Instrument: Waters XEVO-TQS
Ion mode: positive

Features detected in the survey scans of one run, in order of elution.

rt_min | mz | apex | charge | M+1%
7.05 | 514.762 | 5.7e5 | - | -
7.05 | 466.177 | 4.2e5 | - | -
7.10 | 394.866 | 1.0e6 | - | -
7.10 | 394.738 | 1.0e6 | - | -
7.10 | 422.136 | 9.7e5 | - | -
7.10 | 395.378 | 9.5e5 | - | -
7.10 | 432.890 | 9.2e5 | - | -
7.16 | 507.784 | 1.5e6 | - | -
7.16 | 358.890 | 1.4e6 | - | -
7.16 | 507.592 | 1.1e6 | - | -
7.16 | 278.805 | 1.0e6 | - | -
7.16 | 268.690 | 8.5e5 | - | -
7.16 | 507.400 | 8.0e5 | - | -
7.16 | 250.957 | 5.7e5 | - | -
7.21 | 508.296 | 1.2e6 | - | -
7.21 | 395.506 | 8.8e5 | - | -
7.21 | 507.464 | 7.7e5 | - | -
7.21 | 158.255 | 4.7e5 | - | -
7.21 | 427.641 | 3.8e5 | - | -
7.26 | 508.168 | 1.2e6 | - | -
7.26 | 421.688 | 9.4e5 | - | -
7.26 | 421.624 | 8.4e5 | - | -
7.26 | 119.137 | 6.8e5 | - | -
7.26 | 422.904 | 6.0e5 | - | -
7.26 | 268.562 | 5.4e5 | - | -
7.31 | 394.674 | 1.1e6 | - | -
7.31 | 493.446 | 1.0e6 | - | -
7.31 | 179.831 | 7.4e5 | - | -
7.31 | 514.634 | 6.3e5 | - | -
7.31 | 252.685 | 5.6e5 | - | -
7.31 | 432.570 | 5.5e5 | - | -
7.31 | 465.857 | 5.4e5 | - | -
7.31 | 251.085 | 4.8e5 | - | -
7.31 | 269.330 | 4.5e5 | - | -
7.37 | 508.104 | 1.3e6 | - | -
7.37 | 422.264 | 1.2e6 | - | -
7.37 | 395.122 | 1.2e6 | - | -
7.37 | 466.433 | 9.0e5 | - | -
7.37 | 421.816 | 8.5e5 | - | -
7.37 | 396.082 | 4.4e5 | - | -
7.42 | 508.488 | 1.2e6 | - | -
7.42 | 279.189 | 1.1e6 | - | -
7.42 | 269.202 | 9.2e5 | - | -
7.42 | 509.065 | 5.3e5 | - | -
7.42 | 180.343 | 5.0e5 | - | -
7.47 | 507.720 | 1.2e6 | - | -
7.47 | 422.200 | 1.1e6 | - | -
7.47 | 162.225 | 9.1e5 | - | -
7.47 | 279.125 | 8.4e5 | - | -
7.47 | 278.741 | 8.1e5 | - | -
7.47 | 157.615 | 6.3e5 | - | -
7.47 | 252.621 | 5.7e5 | - | -
7.47 | 98.074 | 3.6e5 | - | -
7.52 | 432.634 | 6.6e5 | - | -
7.52 | 395.570 | 4.9e5 | - | -
7.52 | 428.025 | 4.2e5 | - | -
7.52 | 180.535 | 2.5e5 | - | -
7.58 | 395.186 | 1.8e6 | - | -
7.58 | 422.072 | 1.3e6 | - | -
7.58 | 158.127 | 4.7e5 | - | -
7.63 | 515.018 | 1.6e6 | - | -
7.63 | 514.954 | 9.2e5 | - | -
7.63 | 252.877 | 4.9e5 | - | -
7.63 | 421.560 | 4.0e5 | - | -
7.68 | 493.062 | 7.5e5 | - | -
7.68 | 178.934 | 6.4e5 | - | -
7.68 | 268.626 | 6.0e5 | - | -
7.68 | 515.082 | 5.7e5 | - | -
7.68 | 492.037 | 4.4e5 | - | -
7.74 | 465.793 | 5.7e5 | - | -
7.79 | 395.314 | 1.1e6 | - | -
7.79 | 268.818 | 8.0e5 | - | -
7.79 | 514.569 | 5.3e5 | - | -
7.79 | 119.970 | 4.9e5 | - | -
7.79 | 157.935 | 3.0e5 | - | -
7.84 | 117.601 | 2.4e6 | - | -
7.84 | 514.890 | 1.0e6 | - | -
7.84 | 514.826 | 9.3e5 | - | -
7.84 | 432.762 | 6.3e5 | - | -
7.84 | 515.274 | 5.2e5 | - | -
7.84 | 509.129 | 4.9e5 | - | -
7.89 | 466.113 | 1.3e6 | - | -
7.89 | 395.442 | 1.1e6 | - | -
7.89 | 394.610 | 8.1e5 | - | -
7.89 | 431.930 | 6.6e5 | - | -
7.95 | 200.253 | 6.1e5 | - | -
7.95 | 492.934 | 4.3e5 | - | -
7.95 | 157.807 | 3.9e5 | - | -
8.00 | 421.944 | 1.6e6 | - | -
8.00 | 466.049 | 6.8e5 | - | -
8.00 | 508.808 | 4.8e5 | - | -
8.05 | 395.058 | 1.4e6 | - | -
8.05 | 492.678 | 1.2e6 | - | -
8.05 | 278.677 | 6.6e5 | - | -
8.05 | 423.032 | 6.1e5 | - | -
8.05 | 278.613 | 5.1e5 | - | -
8.05 | 279.317 | 4.3e5 | - | -
8.10 | 394.738 | 1.9e6 | - | -
8.10 | 507.656 | 1.4e6 | - | -
8.10 | 268.690 | 1.1e6 | - | -
